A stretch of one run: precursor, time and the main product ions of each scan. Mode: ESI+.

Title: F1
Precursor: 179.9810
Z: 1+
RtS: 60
# Mass,relative abundance
66.910,315
88.012,313
100.024,623
118.035,999
136.045,865
143.127,356
148.076,392
162.091,666
176.800,317
$$$$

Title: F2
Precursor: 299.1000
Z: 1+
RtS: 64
# Mass,relative abundance
122.071,999
123.074,74
188.118,40
205.145,47
271.103,69
299.097,327
$$$$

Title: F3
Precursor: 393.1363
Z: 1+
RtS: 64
# Mass,relative abundance
361.110,999
375.119,40
393.135,644
$$$$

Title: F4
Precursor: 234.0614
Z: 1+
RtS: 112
# Mass,relative abundance
50.955,20
82.042,21
90.947,47
107.127,21
107.949,50
108.958,65
125.960,80
132.893,23
135.945,362
136.953,26
141.971,135
149.960,35
153.956,306
159.981,110
161.094,24
161.961,117
166.121,22
179.971,39
188.106,42
189.992,36
206.080,21
216.101,54
234.061,999
$$$$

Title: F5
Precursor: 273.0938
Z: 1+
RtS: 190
# Mass,relative abundance
53.957,15
61.961,15
66.072,16
79.904,17
82.990,18
157.083,28
171.117,19
177.067,48
185.091,32
199.075,19
213.089,32
230.860,27
245.128,44
248.074,17
256.966,17
273.094,999
$$$$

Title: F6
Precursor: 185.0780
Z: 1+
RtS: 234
# Mass,relative abundance
104.956,29
111.143,33
117.061,33
128.062,45
129.069,75
143.084,44
157.063,82
157.100,102
167.068,53
185.077,999
$$$$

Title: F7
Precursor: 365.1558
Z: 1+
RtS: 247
# Mass,relative abundance
91.902,30
122.071,259
123.078,35
142.833,33
220.090,51
233.067,63
251.078,32
265.111,185
277.094,53
319.127,51
347.120,65
347.166,726
365.158,999
$$$$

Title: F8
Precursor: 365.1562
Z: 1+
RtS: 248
# Mass,relative abundance
51.894,25
108.952,25
111.962,30
122.071,134
134.049,24
144.845,24
155.085,24
158.893,26
181.784,25
203.108,27
222.911,27
233.069,65
237.115,25
258.115,31
265.110,105
277.096,65
301.111,28
319.127,39
321.123,77
331.904,28
347.122,62
347.166,539
353.067,30
365.155,999
$$$$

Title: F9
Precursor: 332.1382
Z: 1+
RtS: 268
# Mass,relative abundance
177.067,999
287.080,480
$$$$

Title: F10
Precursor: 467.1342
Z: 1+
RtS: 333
# Mass,relative abundance
81.069,46
97.004,366
99.080,48
177.067,999
195.077,416
255.054,56
273.064,983
$$$$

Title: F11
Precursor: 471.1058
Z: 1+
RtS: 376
# Mass,relative abundance
81.069,12
97.004,26
177.067,195
217.059,247
295.046,286
363.108,46
393.119,32
471.106,999
$$$$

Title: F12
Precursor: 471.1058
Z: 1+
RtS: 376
# Mass,relative abundance
81.070,11
97.005,26
177.067,240
217.059,224
295.046,270
363.108,52
393.120,20
471.106,999
$$$$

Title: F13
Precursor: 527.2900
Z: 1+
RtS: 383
# Mass,relative abundance
526.290,285
527.292,999
$$$$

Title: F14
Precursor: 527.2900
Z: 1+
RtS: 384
# Mass,relative abundance
526.290,226
527.292,999
$$$$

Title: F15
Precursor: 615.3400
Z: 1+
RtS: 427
# Mass,relative abundance
614.342,144
615.344,999
$$$$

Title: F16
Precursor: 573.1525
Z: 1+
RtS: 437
# Mass,relative abundance
81.069,49
97.005,47
111.020,197
177.067,999
191.083,128
203.023,56
255.054,136
301.096,87
$$$$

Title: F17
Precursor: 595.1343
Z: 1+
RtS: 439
# Mass,relative abundance
81.069,92
97.004,41
111.020,607
177.067,999
191.082,464
203.023,161
217.059,147
255.053,44
295.046,196
301.095,665
309.062,351
323.076,73
341.087,57
471.106,53
595.133,359
$$$$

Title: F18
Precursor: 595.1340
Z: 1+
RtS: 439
# Mass,relative abundance
81.070,59
97.004,49
111.020,559
177.067,999
191.083,433
203.023,121
217.060,143
255.054,43
295.047,160
301.096,590
309.062,291
323.076,58
341.087,53
471.108,73
595.134,303
$$$$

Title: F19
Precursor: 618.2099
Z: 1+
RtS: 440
# Mass,relative abundance
111.020,169
177.067,999
191.083,117
203.023,49
255.053,147
287.080,63
301.095,172
$$$$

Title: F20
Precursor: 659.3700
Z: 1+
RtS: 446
# Mass,relative abundance
103.053,5
103.071,5
285.922,5
311.208,5
409.429,5
490.506,5
643.189,6
652.879,9
659.370,999
$$$$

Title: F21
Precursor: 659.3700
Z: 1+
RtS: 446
# Mass,relative abundance
54.972,5
57.060,5
81.092,5
127.854,5
225.919,6
228.896,6
395.094,6
491.494,6
510.861,6
524.735,6
565.253,9
567.361,5
641.857,7
659.371,999
$$$$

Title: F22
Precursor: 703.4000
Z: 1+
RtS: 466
# Mass,relative abundance
60.920,8
83.037,8
150.969,9
264.828,8
284.081,8
319.039,8
703.397,999
$$$$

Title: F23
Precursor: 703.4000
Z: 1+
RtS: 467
# Mass,relative abundance
62.962,9
70.896,8
703.396,999
$$$$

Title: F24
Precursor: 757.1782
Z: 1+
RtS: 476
# Mass,relative abundance
81.069,48
97.004,154
177.067,999
217.059,62
255.053,47
287.080,192
295.046,115
309.062,118
471.106,48
503.133,87
757.181,68
$$$$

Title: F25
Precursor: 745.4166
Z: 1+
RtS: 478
# Mass,relative abundance
745.417,999
$$$$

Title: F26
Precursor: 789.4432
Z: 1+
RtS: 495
# Mass,relative abundance
789.443,999
$$$$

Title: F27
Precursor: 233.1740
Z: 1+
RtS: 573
# Mass,relative abundance
77.991,291
98.137,306
131.085,629
145.100,400
159.080,675
159.116,765
173.095,999
175.221,359
177.090,547
187.074,523
187.111,720
187.148,738
192.065,308
215.069,377
215.106,707
215.142,668
$$$$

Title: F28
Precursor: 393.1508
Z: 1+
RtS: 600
# Mass,relative abundance
56.895,11
56.945,11
102.893,10
103.917,13
118.142,12
119.930,11
169.977,11
186.887,11
231.277,11
237.913,11
259.168,120
270.867,12
277.064,20
283.133,10
286.828,12
293.813,12
295.186,14
313.195,26
316.130,12
316.322,12
370.065,12
377.856,10
381.105,12
393.148,999
$$$$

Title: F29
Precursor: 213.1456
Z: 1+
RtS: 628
# Mass,relative abundance
112.960,10
129.069,10
134.946,9
143.084,15
157.099,19
167.084,14
169.099,9
185.095,26
185.131,14
195.115,19
197.223,9
213.145,999
$$$$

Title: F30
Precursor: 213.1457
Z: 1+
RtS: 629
# Mass,relative abundance
94.064,11
95.006,10
110.935,10
126.878,13
129.069,12
138.919,12
142.969,11
143.086,11
157.100,23
167.085,19
177.091,10
185.095,29
185.131,20
188.805,17
190.961,13
195.080,22
213.145,999
$$$$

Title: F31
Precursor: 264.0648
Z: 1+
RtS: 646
# Mass,relative abundance
170.016,982
182.837,999
197.151,860
$$$$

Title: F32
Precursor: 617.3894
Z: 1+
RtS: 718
# Mass,relative abundance
70.065,184
157.096,83
181.096,78
208.205,100
209.091,68
226.214,59
263.138,999
374.166,45
381.953,40
453.310,183
$$$$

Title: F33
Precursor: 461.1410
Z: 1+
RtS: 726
# Mass,relative abundance
149.022,64
193.049,103
217.086,94
251.015,64
255.084,82
271.147,60
291.048,55
323.149,166
329.187,41
345.130,109
363.069,55
363.140,999
375.066,55
389.249,483
$$$$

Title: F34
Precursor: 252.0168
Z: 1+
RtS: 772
# Mass,relative abundance
50.974,56
54.947,59
74.928,68
93.049,67
99.856,67
150.926,65
229.001,999
230.997,174
247.011,421
$$$$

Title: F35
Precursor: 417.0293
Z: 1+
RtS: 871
# Mass,relative abundance
59.049,45
117.090,41
139.072,44
155.067,88
255.156,999
325.026,192
381.055,47
417.030,330
$$$$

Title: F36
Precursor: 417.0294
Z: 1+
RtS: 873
# Mass,relative abundance
59.049,61
139.072,60
155.067,114
197.115,53
255.156,999
325.026,210
381.053,77
417.030,350
$$$$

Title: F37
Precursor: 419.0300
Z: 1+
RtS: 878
# Mass,relative abundance
59.049,66
139.072,67
155.068,95
197.113,49
255.156,999
257.161,46
325.027,169
381.053,41
419.029,315
$$$$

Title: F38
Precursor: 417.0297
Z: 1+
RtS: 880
# Mass,relative abundance
59.049,52
117.091,41
139.073,69
155.068,105
253.140,44
255.157,999
325.027,169
417.029,270
$$$$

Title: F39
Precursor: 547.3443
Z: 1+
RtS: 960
# Mass,relative abundance
52.082,12
60.950,13
83.970,12
136.136,12
149.023,263
175.203,14
189.055,51
207.065,123
226.148,12
243.946,15
300.295,16
323.147,42
354.309,19
355.078,42
456.410,14
460.913,13
487.324,19
547.344,999
$$$$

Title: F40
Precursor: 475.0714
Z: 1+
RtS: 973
# Mass,relative abundance
139.073,64
155.068,72
197.114,41
213.109,115
255.156,127
313.198,999
383.068,151
475.071,237
$$$$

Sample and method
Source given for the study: environmental samples
Instrument: Q Exactive
Preparation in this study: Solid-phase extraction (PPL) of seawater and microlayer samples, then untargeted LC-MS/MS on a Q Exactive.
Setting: seaspray mesocosm
Extract: solid-phase extraction (PPL)
Material: sea surface microlayer
Dataset: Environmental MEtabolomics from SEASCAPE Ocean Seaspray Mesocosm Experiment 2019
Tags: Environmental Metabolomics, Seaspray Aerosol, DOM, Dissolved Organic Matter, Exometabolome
